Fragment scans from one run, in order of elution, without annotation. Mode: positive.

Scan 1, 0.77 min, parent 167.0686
strong (>30%): 167.069
medium (5-30%): 86.032 97.030 109.062 110.056 117.050 130.962 139.081 162.009 165.085

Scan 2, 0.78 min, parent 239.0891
strong (>30%): 119.086 152.065 161.080 176.052 178.888 199.054 221.131 225.034

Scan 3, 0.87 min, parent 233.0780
strong (>30%): 95.088 233.081
medium (5-30%): 93.068 97.095 143.071 147.982 157.086 159.039 168.064 169.088 181.089 187.030 197.117 199.099 213.924 214.029 215.026 225.034

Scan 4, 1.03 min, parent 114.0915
strong (>30%): 114.092
medium (5-30%): 97.066

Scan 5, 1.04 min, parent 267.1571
strong (>30%): 267.158
medium (5-30%): 118.086 139.027 148.984 165.093 171.114 207.062 208.066 209.116 220.096 221.170 223.087 224.144 228.058 228.901 233.075 249.146 264.042

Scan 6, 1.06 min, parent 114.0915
strong (>30%): 114.053 114.090

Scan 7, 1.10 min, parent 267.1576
strong (>30%): 267.156
medium (5-30%): 108.956 125.102 137.097 155.138 172.124 180.086 205.909 209.081 209.119 213.118 223.135 225.109 249.143 251.190
weak (<5%): 239.106

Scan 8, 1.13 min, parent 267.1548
strong (>30%): 99.043 161.143 209.081 221.152 258.070 267.156
medium (5-30%): 109.062 115.031 133.111 165.095 195.176 209.127 225.114 227.944 231.154 244.024 245.023 249.149

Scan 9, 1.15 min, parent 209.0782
strong (>30%): 149.061 209.079
medium (5-30%): 95.084 99.051 105.033 110.104 111.044 122.108 140.076 152.038 165.049 169.119 182.050 190.005 191.028

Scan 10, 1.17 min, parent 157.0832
strong (>30%): 97.068 157.083
medium (5-30%): 86.095 111.082 121.065 128.070 139.077 141.059 141.090 146.981

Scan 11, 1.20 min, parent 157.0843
strong (>30%): 130.985 141.056 141.092 157.083
medium (5-30%): 84.044 97.066 113.072 139.077

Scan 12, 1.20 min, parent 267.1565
strong (>30%): 115.072 267.158
medium (5-30%): 121.102 156.991 173.142 180.993 190.107 191.794 193.092 213.112 230.039 249.125 249.150 251.143

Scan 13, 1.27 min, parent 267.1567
strong (>30%): 238.112 267.155
medium (5-30%): 128.985 150.075 170.063 170.086 189.007 191.113 193.117 203.146 205.052 207.105 209.079 215.178 245.020 249.071 250.144 265.166

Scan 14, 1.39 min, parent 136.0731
strong (>30%): 136.074
medium (5-30%): 93.070

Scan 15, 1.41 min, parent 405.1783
strong (>30%): 217.076 245.069 263.083 359.170
medium (5-30%): 97.026 143.105 149.045 182.060 183.095 201.082 215.070 233.073 246.070 262.995 289.100 290.107 347.187 405.181

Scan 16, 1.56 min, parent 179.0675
strong (>30%): 141.052 143.098 156.984 179.066
medium (5-30%): 153.091 159.970

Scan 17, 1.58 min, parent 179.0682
strong (>30%): 123.043 179.069
medium (5-30%): 95.047 113.963 117.088 131.969 139.074 141.959 147.041 161.955 162.006 162.102

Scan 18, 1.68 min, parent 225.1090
strong (>30%): 169.084 225.112
medium (5-30%): 107.082 109.087 111.080 113.059 113.095 163.070 167.144 189.130 207.099 208.080 209.122

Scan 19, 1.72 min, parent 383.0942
strong (>30%): 89.060 114.091 161.110 181.100 183.101 195.065 209.076 212.023 221.056 221.087 223.094 225.113 227.088 227.130 251.128 253.006 364.128 368.133

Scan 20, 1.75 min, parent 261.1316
strong (>30%): 209.154 261.130
medium (5-30%): 125.097 132.084 172.961 176.094 181.022 195.101 205.067 222.246 225.150 228.164 242.102 243.005 243.045 256.927

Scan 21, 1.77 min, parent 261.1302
strong (>30%): 261.128
medium (5-30%): 99.087 143.072 145.072 147.116 151.077 181.057 191.111 198.066 205.041 225.109 225.149 235.043 242.124 243.058 245.077 245.177 247.051

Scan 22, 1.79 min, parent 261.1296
strong (>30%): 261.132
medium (5-30%): 97.058 114.089 149.094 166.131 168.059 169.031 175.078 201.113 209.107 218.960 225.115 225.150 227.127 233.072 242.183 243.089 244.130

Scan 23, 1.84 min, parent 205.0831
strong (>30%): 205.080
medium (5-30%): 125.055 137.101 147.037 159.104 168.090 169.975 186.927 187.098 188.099 189.147 198.052

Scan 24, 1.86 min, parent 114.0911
strong (>30%): 114.092
medium (5-30%): 81.559

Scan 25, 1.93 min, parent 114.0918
strong (>30%): 114.090
medium (5-30%): 97.059

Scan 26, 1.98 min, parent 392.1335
strong (>30%): 303.087
medium (5-30%): 145.051 152.045 177.018 182.064 183.143 187.101 191.069 193.082 194.051 212.064 221.078 223.093 261.106 303.039 304.086 361.136 365.174

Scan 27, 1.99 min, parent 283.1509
strong (>30%): 283.150
medium (5-30%): 151.040 196.053 206.120 207.082 215.041 219.096 225.150 240.080 249.115 257.041 264.139 266.143 268.896 273.085 275.110 276.049 281.138

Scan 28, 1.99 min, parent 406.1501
strong (>30%): 303.087
medium (5-30%): 104.072 123.044 151.036 164.993 165.057 169.083 181.055 187.082 188.130 207.100 235.080 243.067 257.083 285.129 304.090 366.175 369.169

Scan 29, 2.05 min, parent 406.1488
strong (>30%): 151.037 303.085 304.091 406.149
medium (5-30%): 147.044 167.064 169.988 175.052 187.066 187.109 198.083 205.155 209.081 221.075 233.075 249.152 316.143 391.337

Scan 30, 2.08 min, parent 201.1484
strong (>30%): 80.088 92.058 99.079 101.061 123.045 147.089 156.112 157.081 165.088 167.064 167.108 168.041 169.044 170.058 183.067 183.100 184.109

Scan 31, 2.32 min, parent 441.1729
strong (>30%): 251.128 441.173
medium (5-30%): 133.079 212.098 215.121 241.102 245.089 251.104 252.128 254.153 271.062 274.037 274.070 331.179 359.657 367.098 387.101 395.140

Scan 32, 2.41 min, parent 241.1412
strong (>30%): 241.140
medium (5-30%): 120.090 125.097 127.075 155.111 159.119 178.127 181.088 187.118 193.062 221.096 222.086 223.099 223.136 224.142 225.077 225.150 230.069

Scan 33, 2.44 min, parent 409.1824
strong (>30%): 409.184
medium (5-30%): 102.063 109.027 174.113 189.106 201.088 209.074 211.093 219.063 222.080 223.096 227.089 229.129 237.116 267.048 268.081 294.158 392.145

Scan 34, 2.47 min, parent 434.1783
strong (>30%): 303.090
medium (5-30%): 85.084 151.037 152.075 155.103 164.073 179.074 181.052 205.066 233.047 261.075 265.101 265.150 304.088 318.147 332.078 384.867 432.274

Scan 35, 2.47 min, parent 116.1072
strong (>30%): 116.106
medium (5-30%): 115.089 116.071 116.153

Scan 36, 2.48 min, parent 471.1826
strong (>30%): 283.151 469.207 471.184
medium (5-30%): 97.013 185.039 201.009 211.099 212.098 225.078 234.095 253.101 267.158 270.135 294.109 324.085 392.180 441.173 455.266

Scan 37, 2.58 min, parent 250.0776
strong (>30%): 87.031 107.053 130.123 137.036 143.108 155.031 173.058 173.149 174.081 175.110 184.066 189.125 193.084 195.090 215.064 217.149 235.064 237.035

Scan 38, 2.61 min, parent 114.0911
strong (>30%): 114.091
medium (5-30%): 97.062

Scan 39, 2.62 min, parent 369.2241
strong (>30%): 93.056 206.069 217.084 221.072 235.110 239.063 269.176 277.062 305.060 310.085 322.227 323.193 349.182 351.175 367.212 369.224
medium (5-30%): 281.147 325.097

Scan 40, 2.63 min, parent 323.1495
strong (>30%): 227.067 232.118 273.148 321.138 323.147
medium (5-30%): 133.063 143.038 149.062 160.989 183.102 197.120 209.153 246.141 279.131 281.127 305.157 307.157 309.213

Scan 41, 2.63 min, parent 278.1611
strong (>30%): 180.027 278.160
medium (5-30%): 133.049 166.090 167.033 169.088 197.056 197.128 211.061 216.972 217.108 220.060 237.133 241.152 249.068 260.112 260.154 261.035

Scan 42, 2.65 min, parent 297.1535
strong (>30%): 83.050 99.053 114.093 121.060 133.067 140.117 177.096 181.046 199.079 202.057 205.084 219.134 231.058 237.100 249.076 279.145 295.125 295.148

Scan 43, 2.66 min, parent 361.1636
strong (>30%): 163.073 167.071 181.052 193.082 207.099
medium (5-30%): 86.093 136.059 151.114 161.060 167.088 211.180 219.178 224.138 246.097 269.131 274.073 281.074 309.167

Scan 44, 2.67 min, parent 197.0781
strong (>30%): 197.079
medium (5-30%): 97.099 107.091 119.095 120.081 137.101 139.039 163.073 179.072 180.072 181.088

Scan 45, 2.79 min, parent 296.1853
strong (>30%): 296.187
medium (5-30%): 123.054 124.076 126.092 166.087 193.122 198.111 205.118 209.130 217.066 241.090 250.181 256.109 264.064 268.191 279.137 280.076 294.172

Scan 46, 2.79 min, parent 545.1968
strong (>30%): 181.050 269.160 283.155 285.094 299.154 545.200
medium (5-30%): 219.013 237.117 255.075 289.127 289.161 297.167 302.100 325.017 433.111 496.563 542.697 543.268

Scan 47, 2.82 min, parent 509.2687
strong (>30%): 149.108 151.038 157.064 181.049 218.068 225.084 253.145 265.104 265.139 266.136 267.158 268.164 281.139 283.149 289.103 311.124 326.081 409.656

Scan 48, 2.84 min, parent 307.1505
strong (>30%): 291.132 307.152
medium (5-30%): 101.057 110.973 127.112 167.087 193.134 218.875 243.098 253.139 259.079 266.075 267.057 269.203 272.119 289.142 290.181 305.159

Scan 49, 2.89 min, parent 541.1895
strong (>30%): 181.049 199.064 297.162 343.099
medium (5-30%): 119.088 214.084 219.104 222.124 223.098 263.137 285.149 307.116 309.167 321.180 325.068 397.701 498.260 526.988

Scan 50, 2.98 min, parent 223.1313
strong (>30%): 163.119 167.071 223.131
medium (5-30%): 119.086 133.106 139.074 149.059 157.086 165.052 167.113 176.086 179.106 179.143 187.073 191.102 205.106 205.160 209.156

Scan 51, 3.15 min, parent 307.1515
strong (>30%): 307.150
medium (5-30%): 122.015 125.063 151.086 167.074 192.147 213.100
weak (<5%): 107.051 116.939 135.117 165.093 180.005 195.103 219.178 252.169 264.132 287.159 289.100

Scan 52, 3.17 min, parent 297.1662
strong (>30%): 297.165
medium (5-30%): 107.049 130.050 136.052 155.059 156.067 178.127 181.036 189.092 207.092 213.112 237.139 250.153 270.112 278.180 279.146 281.173 285.058

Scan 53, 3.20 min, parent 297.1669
strong (>30%): 99.044 116.095 149.096 181.049 245.071 297.166
medium (5-30%): 93.068 153.960 167.072 185.086 196.146 215.091 221.152 223.126 235.181 241.100 263.082 279.176

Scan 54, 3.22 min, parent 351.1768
strong (>30%): 351.179
medium (5-30%): 93.022 95.088 121.100 171.104 181.049 189.095 219.175 221.120 247.062 267.085 299.184 315.181 317.192 333.169 337.175 349.148 349.172

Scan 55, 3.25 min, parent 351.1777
strong (>30%): 351.177
medium (5-30%): 99.077 124.075 143.102 179.130 181.057 181.135 240.098 251.165 258.080 289.068 298.886 304.114 317.185 333.167 333.219 349.159 349.200

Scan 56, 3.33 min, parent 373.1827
strong (>30%): 373.184
medium (5-30%): 109.107 123.085 160.073 161.098 179.064 181.130 186.119 193.120 199.105 203.061 227.139 231.112 247.085 310.086 314.679 341.106 371.123

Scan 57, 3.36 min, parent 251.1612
strong (>30%): 251.163
medium (5-30%): 97.093 107.084 145.101 147.082 154.073 155.108 164.122 175.062 175.112 182.077 186.054 191.141 208.098 212.006 215.135 218.097 233.155

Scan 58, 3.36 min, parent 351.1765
strong (>30%): 95.094 99.032 99.053 115.119 139.055 149.072 189.114 194.073 251.127 252.113 264.152 269.150 283.088 288.192 293.171 333.201 334.175 349.208

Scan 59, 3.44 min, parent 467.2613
strong (>30%): 465.243 467.262
medium (5-30%): 107.085 179.090 211.125 222.098 250.197 265.131 272.020 289.056 301.114 306.139 307.081 386.205 393.266 447.244 449.248 465.203

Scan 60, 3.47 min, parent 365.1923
strong (>30%): 365.194
medium (5-30%): 99.043 101.059 119.081 143.071 165.082 179.106 181.049 189.089 193.120 209.124 210.122 215.097 231.121 251.126 331.189 347.178 349.198

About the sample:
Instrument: maXis
Method: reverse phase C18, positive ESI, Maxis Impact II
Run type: blank
Data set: Lululemon clothes study
Repository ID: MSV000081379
